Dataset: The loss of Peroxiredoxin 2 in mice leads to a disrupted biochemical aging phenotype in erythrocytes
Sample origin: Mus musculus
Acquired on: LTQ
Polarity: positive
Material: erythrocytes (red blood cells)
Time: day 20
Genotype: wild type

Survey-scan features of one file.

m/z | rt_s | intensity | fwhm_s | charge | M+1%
851.4 | 369 | 4.3e4 | 3 | - | -
897.6 | 369 | 4.3e4 | 6 | - | -
895.7 | 369 | 4.2e4 | 3 | - | -
798.4 | 369 | 3.6e4 | 3 | - | -
489.3 | 369 | 3.1e4 | 3 | - | -
878.4 | 369 | 3.0e4 | 1 | 1 | 65
321.1 | 369 | 3.0e4 | 4 | - | -
443.3 | 369 | 2.9e4 | 2 | - | -
770.4 | 369 | 2.9e4 | 4 | - | -
872.5 | 369 | 2.9e4 | 10 | - | -
322.4 | 369 | 2.9e4 | 6 | - | -
429.1 | 369 | 2.8e4 | 3 | - | -
497.2 | 369 | 2.7e4 | 11 | - | -
773.7 | 369 | 2.6e4 | 2 | - | -
899.7 | 369 | 2.5e4 | 6 | - | -
352.5 | 369 | 2.4e4 | 6 | - | -
728.8 | 369 | 2.3e4 | 4 | - | -
465.4 | 369 | 2.1e4 | 3 | - | -
547.6 | 369 | 2.1e4 | 5 | - | -
317.4 | 369 | 2.0e4 | 2 | - | -
542.4 | 369 | 2.0e4 | 8 | - | -
886.4 | 369 | 1.9e4 | 8 | - | -
372.3 | 369 | 1.8e4 | 6 | - | -
803.7 | 369 | 7.1e4 | 7 | - | -
408.0 | 369 | 5.6e4 | 3 | - | -
296.2 | 369 | 4.3e4 | 4 | - | -
362.2 | 369 | 3.8e4 | 11 | - | -
889.2 | 369 | 3.4e4 | 2 | - | -
540.2 | 369 | 2.8e4 | 5 | - | -
525.5 | 369 | 2.6e4 | 4 | - | -
476.6 | 369 | 2.4e4 | 2 | - | -
710.3 | 369 | 2.3e4 | 3 | - | -
902.3 | 369 | 1.4e4 | 5 | - | -
492.0 | 369 | 1.4e4 | 5 | - | -
598.0 | 369 | 1.2e4 | 3 | - | -
801.4 | 369 | 7.8e4 | 10 | 1 | 59
483.1 | 369 | 6.4e4 | 3 | - | -
505.3 | 369 | 5.2e4 | 7 | - | -
528.2 | 369 | 4.7e4 | 7 | 1 | 51
318.5 | 369 | 3.7e4 | 2 | - | -
615.6 | 369 | 3.5e4 | 4 | - | -
100.2 | 369 | 3.0e4 | 30 | - | -
381.3 | 369 | 2.9e4 | 6 | - | -
406.8 | 369 | 2.7e4 | 5 | - | -
313.4 | 369 | 2.5e4 | 5 | - | -
595.7 | 369 | 2.5e4 | 2 | - | -
871.1 | 369 | 2.3e4 | 3 | - | -
343.5 | 369 | 2.2e4 | 6 | - | -
649.1 | 369 | 2.2e4 | 3 | - | -
638.4 | 369 | 2.0e4 | 2 | - | -
286.9 | 369 | 2.0e4 | 3 | - | -
379.2 | 369 | 1.9e4 | 11 | - | -
671.8 | 369 | 1.8e4 | 5 | - | -
320.0 | 369 | 1.8e4 | 4 | - | -
371.3 | 369 | 1.4e4 | 3 | - | -
413.1 | 370 | 6.3e4 | 9 | - | -
414.0 | 370 | 6.0e4 | 6 | - | -
752.4 | 370 | 4.6e4 | 5 | 1 | 61
593.6 | 370 | 4.6e4 | 3 | - | -
303.0 | 370 | 4.2e4 | 5 | - | -
876.5 | 370 | 3.7e4 | 5 | 1 | 79
332.3 | 370 | 3.5e4 | 5 | - | -
890.2 | 370 | 3.3e4 | 8 | - | -
568.0 | 370 | 2.9e4 | 2 | - | -
251.1 | 370 | 2.9e4 | 20 | - | -
450.2 | 370 | 2.8e4 | 12 | - | -
900.6 | 370 | 2.4e4 | 4 | - | -
288.2 | 370 | 2.2e4 | 6 | - | -
253.1 | 370 | 2.1e4 | 4 | - | -
556.1 | 370 | 2.1e4 | 4 | - | -
860.7 | 370 | 1.9e4 | 8 | - | -
517.4 | 370 | 1.7e4 | 5 | - | -
924.3 | 370 | 1.4e4 | 5 | - | -
312.4 | 370 | 5.0e4 | 4 | - | -
241.2 | 370 | 3.9e4 | 5 | - | -
571.9 | 370 | 3.2e4 | 5 | - | -
270.1 | 370 | 2.8e4 | 10 | - | -
494.3 | 370 | 2.6e4 | 4 | - | -
282.0 | 370 | 2.4e4 | 5 | - | -
596.3 | 370 | 2.1e4 | 4 | - | -
342.2 | 370 | 1.6e4 | 3 | - | -
540.7 | 370 | 1.6e4 | 7 | - | -
705.0 | 370 | 1.5e4 | 2 | - | -
469.6 | 370 | 1.4e4 | 5 | - | -
644.4 | 370 | 1.4e4 | 6 | - | -
302.1 | 371 | 8.1e4 | 3 | - | -
413.6 | 371 | 6.4e4 | 6 | - | -
312.5 | 371 | 3.7e4 | 4 | - | -
403.5 | 371 | 3.7e4 | 8 | - | -
404.6 | 371 | 3.0e4 | 4 | - | -
386.5 | 371 | 3.0e4 | 7 | - | -
240.1 | 371 | 2.7e4 | 21 | - | -
281.2 | 371 | 2.6e4 | 12 | - | -
266.2 | 371 | 2.2e4 | 8 | - | -
722.4 | 371 | 1.5e4 | 4 | - | -
141.2 | 371 | 1.4e4 | 3 | - | -
708.5 | 371 | 1.3e4 | 2 | - | -
433.7 | 371 | 7.0e4 | 4 | - | -
303.9 | 371 | 5.2e4 | 10 | - | -
834.7 | 371 | 5.1e4 | 3 | - | -
571.5 | 371 | 5.0e4 | 2 | - | -
509.5 | 371 | 4.6e4 | 4 | - | -
510.5 | 371 | 4.5e4 | 4 | - | -
853.1 | 371 | 3.8e4 | 3 | - | -
400.4 | 371 | 3.7e4 | 4 | - | -
899.1 | 371 | 3.4e4 | 4 | - | -
361.6 | 371 | 3.2e4 | 3 | - | -
862.2 | 371 | 2.7e4 | 4 | - | -
230.2 | 371 | 2.2e4 | 6 | - | -
480.3 | 371 | 2.2e4 | 6 | - | -
318.1 | 371 | 2.1e4 | 4 | - | -
293.1 | 371 | 2.0e4 | 5 | - | -
456.8 | 371 | 2.0e4 | 3 | - | -
369.4 | 371 | 1.9e4 | 8 | - | -
357.2 | 371 | 1.8e4 | 7 | - | -
492.4 | 371 | 1.5e4 | 4 | - | -
634.3 | 371 | 1.3e4 | 4 | - | -
697.6 | 371 | 1.2e4 | 2 | - | -
808.5 | 371 | 6.4e4 | 2 | - | -
495.4 | 371 | 4.0e4 | 6 | - | -
414.6 | 371 | 4.0e4 | 5 | - | -
390.4 | 371 | 3.6e4 | 11 | - | -
582.8 | 371 | 3.0e4 | 4 | - | -
405.3 | 371 | 2.9e4 | 8 | - | -
271.1 | 371 | 2.9e4 | 17 | - | -
777.4 | 371 | 2.8e4 | 6 | - | -
701.0 | 371 | 2.6e4 | 3 | - | -
529.3 | 371 | 2.6e4 | 7 | - | -
236.1 | 371 | 2.1e4 | 10 | - | -
793.4 | 371 | 1.9e4 | 4 | - | -
611.1 | 371 | 1.7e4 | 6 | - | -
627.6 | 371 | 1.5e4 | 4 | - | -
575.0 | 371 | 1.2e4 | 5 | - | -
304.7 | 372 | 8.0e4 | 7 | - | -
746.4 | 372 | 5.6e4 | 6 | 1 | 52
278.2 | 372 | 5.4e4 | 12 | - | -
184.2 | 372 | 5.1e4 | 5 | - | -
803.0 | 372 | 4.9e4 | 4 | - | -
382.1 | 372 | 4.3e4 | 6 | - | -
356.3 | 372 | 4.2e4 | 16 | - | -
756.5 | 372 | 3.7e4 | 5 | - | -
380.0 | 372 | 3.6e4 | 2 | - | -
821.6 | 372 | 3.4e4 | 3 | - | -
319.0 | 372 | 3.3e4 | 3 | - | -
508.9 | 372 | 3.2e4 | 9 | - | -
524.2 | 372 | 3.1e4 | 8 | - | -
734.1 | 372 | 3.0e4 | 5 | - | -
506.3 | 372 | 2.9e4 | 9 | - | -
226.2 | 372 | 2.6e4 | 7 | - | -
561.6 | 372 | 2.1e4 | 11 | - | -
275.2 | 372 | 2.0e4 | 13 | - | -
546.5 | 372 | 1.7e4 | 3 | - | -
363.4 | 372 | 1.7e4 | 4 | - | -
772.0 | 372 | 1.7e4 | 4 | - | -
769.9 | 372 | 1.6e4 | 5 | - | -
306.1 | 372 | 4.3e4 | 6 | - | -
549.4 | 372 | 4.0e4 | 3 | - | -
387.4 | 372 | 3.6e4 | 6 | - | -
799.5 | 372 | 3.2e4 | 5 | - | -
384.4 | 372 | 3.1e4 | 7 | - | -
241.8 | 372 | 3.0e4 | 4 | - | -
849.5 | 372 | 2.8e4 | 4 | - | -
538.8 | 372 | 2.7e4 | 5 | - | -
239.2 | 372 | 2.5e4 | 13 | - | -
264.0 | 372 | 2.5e4 | 5 | - | -
269.1 | 372 | 2.4e4 | 26 | - | -
516.5 | 372 | 2.1e4 | 6 | - | -
289.1 | 372 | 1.9e4 | 5 | - | -
895.6 | 372 | 1.9e4 | 2 | - | -
341.0 | 372 | 1.7e4 | 6 | - | -
586.4 | 372 | 1.7e4 | 4 | - | -
608.5 | 372 | 1.6e4 | 6 | - | -
754.3 | 372 | 1.6e4 | 2 | - | -
769.5 | 372 | 1.6e4 | 7 | - | -
753.3 | 372 | 1.5e4 | 2 | - | -
689.4 | 373 | 8.7e4 | 4 | 1 | 44
839.6 | 373 | 8.3e4 | 3 | 1 | 47
407.5 | 373 | 6.9e4 | 14 | - | -
824.2 | 373 | 6.8e4 | 3 | - | -
427.2 | 373 | 6.8e4 | 9 | - | -
836.0 | 373 | 6.6e4 | 10 | 1 | 43
329.2 | 373 | 6.3e4 | 3 | - | -
823.4 | 373 | 6.2e4 | 1 | - | -
725.4 | 373 | 5.9e4 | 3 | 1 | 55
279.1 | 373 | 5.7e4 | 16 | - | -
750.3 | 373 | 5.4e4 | 2 | - | -
453.5 | 373 | 5.1e4 | 4 | - | -
841.7 | 373 | 4.9e4 | 2 | - | -
838.5 | 373 | 4.9e4 | 3 | - | -
364.4 | 373 | 4.7e4 | 3 | 1 | 40
797.5 | 373 | 3.9e4 | 6 | - | -
448.5 | 373 | 3.9e4 | 2 | - | -
527.2 | 373 | 3.9e4 | 8 | - | -
800.5 | 373 | 3.7e4 | 6 | - | -
444.3 | 373 | 3.6e4 | 2 | - | -
315.2 | 373 | 3.5e4 | 2 | - | -
403.3 | 373 | 3.2e4 | 8 | - | -
455.8 | 373 | 3.1e4 | 4 | - | -
446.3 | 373 | 3.1e4 | 4 | - | -
459.1 | 373 | 3.0e4 | 2 | - | -
